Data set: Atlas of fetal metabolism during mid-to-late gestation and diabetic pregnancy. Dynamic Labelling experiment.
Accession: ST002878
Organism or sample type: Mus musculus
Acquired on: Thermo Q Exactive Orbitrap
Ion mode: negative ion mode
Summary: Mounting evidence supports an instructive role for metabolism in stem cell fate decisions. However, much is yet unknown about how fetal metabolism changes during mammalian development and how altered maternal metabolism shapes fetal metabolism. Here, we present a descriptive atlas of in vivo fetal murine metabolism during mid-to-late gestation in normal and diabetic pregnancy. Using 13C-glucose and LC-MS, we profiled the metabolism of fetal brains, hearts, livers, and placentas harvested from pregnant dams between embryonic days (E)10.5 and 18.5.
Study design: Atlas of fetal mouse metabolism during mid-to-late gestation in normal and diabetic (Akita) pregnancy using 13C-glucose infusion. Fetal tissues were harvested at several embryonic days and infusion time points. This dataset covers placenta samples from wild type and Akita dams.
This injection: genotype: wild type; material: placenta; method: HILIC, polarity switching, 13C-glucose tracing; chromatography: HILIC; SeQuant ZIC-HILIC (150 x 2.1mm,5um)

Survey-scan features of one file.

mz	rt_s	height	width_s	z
364.866	716	6.7e3	38	-
400.867	719	1.1e5	116	1
220.935	719	2.7e4	673	-
196.909	719	2.4e4	129	-
286.890	719	2.1e4	58	-
167.052	719	1.7e4	232	-
156.920	719	1.6e4	113	-
94.982	719	1.5e4	243	-
482.823	719	1.3e4	95	-
213.148	719	7.9e3	34	-
272.921	719	7.9e3	44	-
466.966	719	7.0e3	65	-
420.853	719	6.8e3	27	-
206.949	723	1.1e5	397	-
134.893	723	9.4e4	51	-
136.890	723	3.1e4	48	-
208.933	723	1.6e4	61	-
629.902	723	1.1e4	92	-
366.843	723	8.2e3	34	-
248.079	726	1.1e4	27	-
539.912	726	9.2e3	44	-
271.227	726	7.4e3	48	-
485.197	730	9.4e4	24	1
367.109	730	2.7e4	21	-
246.056	730	1.7e4	48	-
180.925	730	1.4e4	47	-
473.073	730	1.3e4	27	-
507.179	730	1.3e4	17	-
345.127	733	4.9e4	27	-
187.119	733	2.4e4	20	-
407.101	733	1.1e4	14	-
228.204	733	7.3e3	14	-
171.959	736	4.3e4	367	-
199.105	736	1.9e4	17	-
131.035	736	1.9e4	41	-
371.041	736	1.5e4	13	-
217.071	736	1.2e4	17	-
100.003	736	9.2e3	119	-
108.044	736	9.0e3	85	-
417.179	736	8.5e3	31	-
197.957	736	8.5e3	24	-
416.852	736	7.6e3	41	-
246.897	740	2.1e4	51	-
382.864	740	1.3e4	102	-
352.860	740	1.3e4	41	-
260.879	740	7.6e3	27	-
219.939	740	7.1e3	37	-
224.012	740	6.8e3	34	-
216.088	743	8.2e3	24	-
377.141	743	8.0e3	65	-
320.895	747	2.8e4	119	-
234.931	747	8.7e3	106	-
194.982	747	8.1e3	24	-
321.010	750	2.4e4	174	-
433.948	750	1.5e4	154	-
460.845	750	8.8e3	68	-
240.949	750	8.5e3	37	-
194.939	754	2.4e4	522	-
146.965	754	2.2e4	84	-
120.995	754	1.5e4	116	-
361.003	754	1.4e4	126	-
436.826	754	1.2e4	71	-
342.872	754	1.1e4	54	-
476.818	754	1.1e4	54	-
101.979	754	9.8e3	31	-
117.066	754	8.4e3	84	-
356.866	754	7.5e3	24	-
329.924	757	1.1e4	41	-
116.078	757	1.0e4	68	-
94.028	757	7.7e3	24	-
198.953	760	2.9e4	752	-
258.920	760	2.1e4	665	-
131.070	760	1.2e4	660	-
172.060	764	1.7e5	13	-
407.989	764	1.4e5	13	-
110.023	764	1.3e5	16	-
159.526	764	1.1e5	13	-
111.007	764	1.0e5	16	-
146.044	764	9.0e4	13	-
128.526	764	8.9e4	13	-
128.034	764	8.5e4	20	-
462.002	764	3.4e4	13	-
401.981	764	3.2e4	13	-
173.008	764	2.4e4	16	-
350.859	764	2.0e4	81	-
336.898	764	1.8e4	20	-
184.937	764	1.6e4	116	-
154.050	764	1.4e4	63	-
236.869	764	1.3e4	93	-
96.991	764	1.1e4	536	-
266.928	764	1.1e4	109	-
276.931	764	1.0e4	68	-
346.055	764	9.1e3	23	-
239.870	767	1.1e4	141	-
297.046	770	1.1e4	257	-
111.055	770	1.0e4	95	-
185.963	770	9.4e3	167	-
108.055	770	9.0e3	46	-
137.023	770	8.6e3	43	-
203.056	773	3.1e4	29	-
406.018	773	2.5e4	30	-
110.071	773	1.5e4	684	-
236.104	773	1.4e4	758	-
226.108	773	1.0e4	43	-
379.041	773	1.0e4	16	-
140.045	773	8.7e3	29	-
319.062	776	1.5e5	20	-
230.075	776	1.4e5	20	-
115.919	776	1.2e5	39	-
265.056	776	9.4e4	23	-
459.141	776	7.8e4	16	-
251.062	776	7.2e4	20	-
525.112	776	7.1e4	16	-
356.185	776	6.9e4	29	-
419.149	776	6.3e4	16	-
223.087	776	6.2e4	23	-
287.038	776	5.9e4	23	-
300.054	776	5.5e4	23	-
143.081	776	5.4e4	30	-
353.177	776	5.3e4	16	-
146.094	776	5.1e4	16	-
440.105	776	5.0e4	26	-
372.999	776	4.8e4	26	-
374.133	776	4.8e4	23	-
565.105	776	4.4e4	20	-
334.141	776	4.2e4	23	-
269.072	776	4.2e4	20	-
337.185	776	3.9e4	30	-
307.028	776	3.8e4	23	-
263.080	776	3.6e4	23	-
141.066	776	3.3e4	30	-
205.076	776	3.1e4	20	-
631.076	776	2.7e4	20	-
477.107	776	2.6e4	16	-
455.125	776	2.5e4	16	-
433.143	776	2.4e4	13	-
199.069	776	2.4e4	23	-
131.035	776	2.3e4	36	-
225.082	776	2.2e4	16	-
541.087	776	1.9e4	13	-
329.158	776	1.9e4	20	-
329.051	776	1.9e4	23	-
301.064	776	1.9e4	20	-
165.063	776	1.9e4	20	-
363.039	776	1.6e4	23	-
457.019	776	1.6e4	20	-
267.036	776	1.5e4	20	-
799.163	776	1.2e4	13	-
255.039	776	1.2e4	84	-
116.919	776	1.2e4	40	-
369.043	776	1.2e4	20	-
386.181	776	1.1e4	314	-
586.061	776	1.1e4	30	-
331.046	776	1.0e4	20	-
423.005	776	9.7e3	16	-
397.018	780	1.1e5	30	1
181.058	780	5.4e4	26	-
327.030	780	5.0e4	26	-
480.097	780	3.1e4	26	-
412.992	780	2.8e4	30	-
393.002	780	2.5e4	30	-
478.963	780	2.0e4	30	-
341.057	780	1.7e4	20	-
482.972	780	1.5e4	16	-
671.069	780	1.4e4	20	-
581.079	780	1.3e4	13	-
504.954	780	1.2e4	20	-
281.150	780	1.1e4	16	-
145.086	780	9.2e3	46	-
462.990	783	6.6e4	36	-
432.994	783	1.9e4	30	-
186.112	783	1.7e4	899	-
546.068	783	1.7e4	26	-
340.047	783	1.5e4	23	-
518.956	783	1.2e4	26	-
488.981	783	1.2e4	16	-
260.128	783	1.1e4	394	-
498.966	783	1.1e4	26	-
583.071	783	1.1e4	16	-
262.144	783	1.1e4	183	-
461.158	783	1.1e4	170	-
105.054	783	1.0e4	293	-
269.102	783	8.3e3	109	-
229.079	787	6.6e4	36	-
126.055	787	3.6e4	66	-
502.982	787	3.3e4	36	-
544.946	787	9.5e3	16	-
194.090	790	5.8e4	39	-
155.946	790	3.7e4	372	-
210.085	790	2.2e4	33	-
568.953	790	2.1e4	36	-
584.927	790	1.1e4	13	-
608.946	790	1.1e4	17	-
235.181	790	9.9e3	318	-
292.890	790	8.6e3	23	-
174.953	793	3.4e4	342	-
240.889	793	1.3e4	163	-
167.943	793	1.1e4	13	-
216.933	793	8.9e3	17	-
370.871	796	1.9e4	130	-
361.003	796	1.1e4	13	-
293.898	796	1.1e4	17	-
221.081	796	9.0e3	49	-
139.075	796	7.3e3	46	-
238.928	800	1.5e4	173	-
145.982	800	9.8e3	23	-
476.818	800	9.4e3	20	-
149.059	800	9.2e3	29	-
139.974	800	9.1e3	173	-
248.079	800	8.9e3	46	-
200.172	800	8.5e3	167	-
280.881	800	8.4e3	13	-
166.046	803	1.9e4	59	-
280.902	803	1.7e4	546	-
116.933	806	9.1e3	73	-
341.190	810	6.2e4	20	-
173.956	810	5.4e4	309	-
512.977	810	2.7e4	26	-
173.094	810	2.3e4	17	-
173.109	810	2.2e4	26	-
284.023	810	1.1e4	23	-
215.092	810	9.3e3	89	-
153.091	810	8.3e3	86	-
156.076	813	1.5e5	23	-
341.042	813	9.3e4	23	-
407.013	813	8.1e4	23	1
391.179	813	7.7e4	16	-
384.191	813	5.8e4	23	-
293.062	813	5.2e4	23	-
413.160	813	4.5e4	16	-
362.147	813	4.5e4	23	-
447.006	813	4.0e4	23	-
279.068	813	4.0e4	26	-
231.062	813	3.9e4	20	-
317.023	813	3.7e4	23	-
284.071	813	3.6e4	20	-
384.129	813	3.4e4	23	-
315.044	813	3.2e4	23	-
337.026	813	3.1e4	23	-
385.032	813	3.0e4	26	-
497.142	813	2.9e4	16	-
211.059	813	2.6e4	23	-
519.124	813	2.5e4	16	-
156.943	813	2.4e4	322	-
258.081	813	2.4e4	16	-
251.093	813	2.3e4	16	-
422.988	813	2.2e4	23	-
490.092	813	2.1e4	23	-
367.021	813	2.1e4	23	-
424.121	813	2.1e4	20	-
257.086	813	2.0e4	20	-
251.052	813	1.9e4	16	-
377.018	813	1.5e4	23	-
365.190	813	1.3e4	16	-
388.890	813	1.3e4	20	-
194.033	813	1.2e4	16	-
407.901	813	1.2e4	20	-
350.042	813	1.2e4	16	-
407.047	813	1.2e4	13	-
174.100	816	5.8e4	26	-
238.891	816	2.6e4	13	-
357.016	816	1.8e4	20	-
390.035	816	1.5e4	13	-
222.096	816	1.0e4	16	-
172.061	816	9.4e3	43	-
185.963	816	8.0e3	30	-
199.006	823	1.5e4	741	-
90.026	823	9.8e3	120	-
116.078	823	9.0e3	66	-
417.178	826	1.1e4	43	-
196.064	829	1.2e4	30	-
505.987	829	9.8e3	60	-
236.124	829	9.2e3	27	-
144.065	829	7.6e3	69	-
211.133	829	7.3e3	43	-
144.974	833	5.4e4	73	-
184.966	833	3.9e4	407	-
209.090	833	2.7e4	134	-
210.080	833	2.0e4	47	-
221.154	833	1.9e4	396	-
187.096	833	1.8e4	906	-
297.243	833	1.5e4	270	-
272.921	833	1.3e4	27	-
481.984	833	1.1e4	20	-
124.990	833	8.5e3	83	-
235.133	833	8.3e3	23	-
260.892	833	7.8e3	60	-
128.070	833	7.3e3	20	-
237.931	836	4.6e4	53	-
118.050	836	3.1e4	277	-
416.841	836	2.4e4	140	-
246.056	836	2.1e4	50	-
343.895	836	2.1e4	177	-
166.046	836	1.7e4	56	-
294.178	836	1.5e4	823	-
506.830	836	1.3e4	60	-
253.905	836	1.2e4	40	-
250.036	836	1.1e4	539	-
258.903	836	1.1e4	133	-
184.108	836	1.0e4	37	-
340.007	836	1.0e4	20	-
236.920	836	9.8e3	83	-
207.138	836	9.4e3	37	-
456.834	836	9.3e3	30	-
248.053	836	8.4e3	26	-
216.088	836	7.7e3	53	-
120.044	836	7.3e3	33	-
235.120	839	5.6e4	422	-
440.859	839	2.7e4	70	-
136.890	839	1.6e4	56	-
139.937	839	1.4e4	640	-
180.925	839	1.4e4	40	-
286.889	839	1.3e4	60	-
254.075	839	1.2e4	33	-
436.842	839	1.2e4	87	-
282.910	839	1.2e4	183	-
192.102	839	9.1e3	140	-
134.893	842	4.6e4	60	-
312.171	842	1.9e4	889	-
166.956	842	1.8e4	411	-
244.874	842	1.2e4	183	-
219.939	842	9.2e3	108	-
255.039	842	9.0e3	47	-
292.191	842	8.9e3	130	-
182.930	842	8.5e3	27	-
127.014	842	8.0e3	60	-
223.133	842	7.4e3	43	-
174.066	842	7.2e3	27	-
156.954	846	1.8e4	223	-
246.897	846	1.7e4	43	-
220.917	846	1.4e4	177	-
293.898	846	1.1e4	134	-
413.958	846	9.7e3	77	-
178.053	846	9.6e3	177	-
280.881	846	9.6e3	107	-
111.936	846	7.9e3	80	-
400.867	849	7.0e4	183	-
350.869	849	3.8e4	187	-
208.933	849	1.3e4	66	-
291.199	849	1.2e4	556	-
288.070	849	6.6e3	17	-
334.895	853	1.3e5	210	-
196.928	853	1.1e4	247	-
336.898	856	7.6e3	37	-
386.846	856	7.0e3	27	-
483.945	859	2.7e4	190	-
433.948	859	1.6e4	140	-
305.215	859	9.3e3	253	-
194.982	859	8.6e3	43	-
244.166	863	2.8e4	24	-
156.920	863	9.3e3	144	-
326.187	866	2.0e4	830	-
201.087	866	1.3e4	14	-
499.919	866	1.1e4	114	-
264.160	866	9.0e3	106	-
209.101	869	8.3e4	23	-
249.094	869	3.5e4	20	-
315.065	869	3.2e4	23	-
276.931	869	8.6e3	57	-
145.982	869	8.5e3	70	-
96.996	869	7.1e3	24	-
192.074	873	3.1e4	20	-
170.092	873	3.0e4	20	-
355.057	873	1.7e4	17	-
421.030	873	1.4e4	13	-
154.050	873	8.6e3	177	-
213.149	873	8.2e3	30	-
220.886	876	7.5e3	70	-
188.116	876	7.4e3	13	-
206.910	876	6.9e3	30	-
273.882	879	2.4e4	220	-
156.947	879	7.8e3	30	-
140.985	879	6.1e3	33	-
281.107	883	1.0e4	24	-
326.850	883	8.0e3	63	-
461.061	886	8.4e3	50	-
194.914	886	6.8e3	30	-
229.934	889	1.1e4	144	-
197.957	889	7.6e3	60	-
378.848	893	7.3e3	44	-
327.984	900	1.5e4	547	-
174.946	900	8.5e3	73	-
426.974	900	8.0e3	74	-
360.887	903	1.6e4	230	-
191.056	903	1.0e4	97	-
426.857	903	9.5e3	121	-
629.902	903	8.5e3	30	-
109.028	903	7.7e3	71	-
272.882	906	1.1e5	233	-
417.974	906	4.2e4	237	-
352.841	906	9.0e3	44	-
156.102	906	6.9e3	47	-
523.938	910	1.5e4	203	-
146.965	913	2.1e4	104	-
542.790	913	1.1e4	227	-
236.869	913	1.1e4	223	-
370.851	913	7.7e3	27	-
274.880	916	9.5e3	144	-
412.861	916	7.8e3	67	-
123.044	916	6.6e3	27	-
